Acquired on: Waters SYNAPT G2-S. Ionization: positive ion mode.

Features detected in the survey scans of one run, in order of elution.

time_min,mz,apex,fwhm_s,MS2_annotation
0.71,158.9639,6.1e4,17,
0.77,203.0525,3.4e5,12,
0.77,118.0864,2.6e4,17,
0.77,144.1019,1.8e4,20,C7H14NO2+
0.77,365.1045,1.3e4,20,
0.91,635.1382,2.2e4,20,
0.91,169.0356,1.1e4,12,C5H4N4O3 [M+H]+
0.91,657.1202,8.9e3,15,
0.91,158.1175,6.8e3,17,
0.91,145.0496,4.8e3,13,
0.99,137.0458,2.8e4,20,
1.05,613.1566,4.8e4,24,
1.05,215.0161,2.4e4,17,
1.05,153.0407,2.0e4,17,
1.05,201.9557,1.9e4,20,
1.05,136.0143,5.1e3,17,
1.10,307.0828,6.8e4,15,
1.10,130.0500,3.4e4,15,
1.10,355.0731,2.6e4,15,
1.10,484.1148,2.4e4,15,
1.10,308.0870,2.1e4,15,
1.10,298.5691,1.7e4,15,
1.10,275.5665,1.7e4,15,
1.10,136.0757,7.1e3,15,
1.10,538.1252,7.1e3,15,
1.10,269.5667,6.6e3,15,
1.10,409.0837,6.1e3,15,
1.10,330.0725,5.8e3,25,
1.10,326.0562,5.3e3,15,
1.10,242.5619,5.0e3,15,
1.10,231.0432,5.0e3,15,
1.10,123.0441,4.7e3,15,
1.18,333.0857,1.5e4,17,
1.32,156.9808,5.1e3,16,
1.52,137.0459,1.1e4,16,
1.65,160.0757,5.2e3,20,
1.85,173.0790,4.9e3,25,
1.93,120.0811,3.1e5,15,C8H10N+
1.93,188.0707,1.9e5,12,
1.93,146.0601,8.7e4,12,
1.93,118.0652,3.3e4,12,
1.93,144.0807,2.8e4,12,
1.93,166.0862,2.4e4,20,
1.93,170.0601,1.3e4,12,
1.93,159.0915,6.1e3,12,
1.93,143.0731,6.1e3,12,
1.99,217.1045,5.3e4,12,
2.05,426.4817,2.4e5,12,
2.05,426.7326,2.2e5,12,
2.05,568.3060,1.7e5,12,
2.05,497.5895,1.4e5,12,
2.05,535.2833,7.2e4,16,
2.05,225.0733,6.4e3,12,
2.19,225.1095,6.3e3,17,
2.19,283.1745,6.0e3,12,
2.27,133.0860,7.6e3,37,
2.27,177.1121,5.2e3,37,
2.33,467.2441,2.5e4,22,
2.47,437.2345,1.1e6,12,
2.47,215.1255,7.7e3,17,
2.47,583.5097,5.3e3,17,
2.47,526.5460,5.1e3,12,
2.53,227.0890,1.8e4,12,
2.61,286.1339,4.8e3,21,
2.75,209.0785,3.2e4,13,
2.81,574.2207,7.4e3,29,
3.01,599.3370,1.2e5,20,C27H47N6O9+
3.22,255.1193,8.0e3,20,
3.28,780.7906,4.9e3,13,
3.42,241.1043,5.6e4,20,
3.48,239.0884,5.3e3,15,
3.56,273.1665,5.6e3,16,
3.89,512.5755,1.5e4,25,
3.89,113.9638,8.1e3,301,
4.22,185.1148,7.3e3,16,
4.22,268.9101,4.8e3,120,
4.30,549.1807,4.8e3,15,
4.36,179.0635,1.9e4,12,
4.36,215.1270,1.2e4,12,
4.42,313.1611,1.3e5,15,
4.42,277.1016,5.6e3,20,
4.55,255.1198,7.9e4,32,
4.83,313.1617,2.2e4,16,
4.83,255.1591,5.7e3,28,
4.89,137.9875,6.7e3,273,
5.02,190.9331,6.4e3,97,
5.30,195.9120,6.5e3,97,
5.35,755.3675,2.5e4,15,
5.35,755.1182,1.5e4,15,
5.35,268.9102,4.8e3,94,
5.49,139.9880,4.7e3,253,
5.77,755.3738,4.9e3,12,
5.91,712.8008,1.0e5,17,
5.91,712.6891,8.8e4,14,
5.91,712.5785,5.0e4,17,
5.91,715.0298,1.0e4,17,
5.97,705.3576,7.6e5,21,
6.05,772.2952,7.6e3,42,
6.26,797.4090,2.1e4,21,
6.26,841.4348,2.1e4,21,
6.26,841.6563,1.8e4,21,
6.26,757.4887,1.8e4,26,
6.26,745.5589,1.6e4,30,
6.26,805.4119,1.2e4,25,
6.26,773.4005,9.3e3,21,
6.26,782.7759,8.6e3,30,
6.26,824.3163,5.7e3,34,
6.26,845.6412,5.3e3,43,
6.32,814.1965,5.9e3,16,
6.41,814.4130,8.9e3,34,
6.41,822.5235,6.2e3,43,
6.41,813.4113,5.5e3,34,
6.47,812.1491,1.3e4,30,
6.47,812.2356,1.0e4,18,
6.47,845.6028,1.0e4,23,
6.47,812.3233,8.7e3,13,
6.47,812.3637,5.5e3,25,
6.47,812.5708,5.2e3,21,
6.47,812.4116,5.1e3,25,
6.70,847.9842,2.0e4,21,
6.70,848.0389,2.0e4,13,
6.70,799.5531,1.6e4,13,
6.70,847.8836,1.3e4,21,
6.70,822.8326,1.3e4,21,
6.70,823.1531,1.3e4,16,
6.70,799.6678,1.1e4,25,
6.70,799.6150,1.0e4,25,
6.70,848.4928,9.2e3,30,
6.70,847.4380,9.2e3,21,
6.70,823.2110,8.7e3,34,
6.70,798.5522,8.5e3,26,
6.70,802.4069,8.4e3,47,
6.70,809.5205,7.8e3,30,
6.70,823.6853,7.8e3,21,
6.70,847.2861,7.2e3,21,
6.70,839.4295,7.0e3,48,
6.70,824.2572,7.0e3,44,
6.70,848.5908,6.9e3,47,
6.70,777.5097,6.6e3,51,
6.70,823.3012,5.7e3,21,
6.70,848.3730,5.1e3,39,
6.70,829.9326,5.0e3,44,
6.70,848.9186,5.0e3,43,
6.70,849.7036,4.8e3,47,
6.70,814.6679,4.7e3,39,
6.70,847.7022,4.7e3,30,
6.76,823.0539,1.1e4,30,
6.76,848.4155,8.9e3,21,
6.76,811.5730,7.1e3,39,
6.76,824.2870,5.7e3,21,
6.76,848.5504,5.6e3,16,
6.76,842.0465,5.3e3,21,
6.76,847.4098,5.1e3,26,
6.76,846.8654,4.8e3,42,
6.83,827.6663,6.4e3,26,
6.83,843.8259,6.3e3,35,
6.83,848.1216,6.0e3,42,
6.83,848.5209,5.3e3,21,
6.83,847.2122,4.9e3,30,
6.83,777.3366,4.9e3,30,
6.97,847.8467,7.6e3,30,
7.05,229.1430,8.1e3,21,
7.11,799.4987,7.6e3,17,
7.11,755.4733,7.5e3,12,
7.20,261.1092,1.3e4,26,
7.32,484.2903,1.7e4,21,
7.32,506.3036,1.6e4,21,
7.32,528.3163,1.5e4,21,
7.32,440.2650,1.2e4,12,
7.32,572.3416,1.0e4,21,
7.32,616.3676,7.1e3,21,
7.40,288.2892,2.4e5,12,
7.46,257.1743,8.0e4,17,
7.46,579.3493,1.8e4,12,
7.46,601.3630,1.5e4,12,
7.46,623.3754,1.3e4,12,
7.46,645.3899,8.6e3,12,
7.46,171.1013,8.2e3,42,
7.60,652.3970,1.4e4,12,
7.60,674.4090,9.2e3,12,
7.60,457.2699,6.2e3,25,
7.75,616.1742,2.7e5,26,
7.75,681.4217,1.7e4,12,
7.75,560.3308,1.3e4,17,
7.75,614.1790,1.3e4,26,
7.75,229.1427,1.3e4,21,
7.75,684.1607,7.8e3,26,
7.81,513.3112,1.3e4,12,
7.81,557.3354,8.8e3,16,
7.81,491.7995,7.3e3,30,
7.81,115.9641,5.1e3,89,
7.89,447.2701,1.6e4,30,
7.89,469.2860,1.2e4,34,
7.89,652.8980,9.5e3,30,
7.89,638.3784,5.1e3,42,
7.95,586.3581,2.9e4,21,
7.95,542.8335,2.3e4,25,
7.95,564.8470,2.2e4,21,
7.95,630.3848,1.6e4,21,
7.95,608.8724,1.4e4,17,
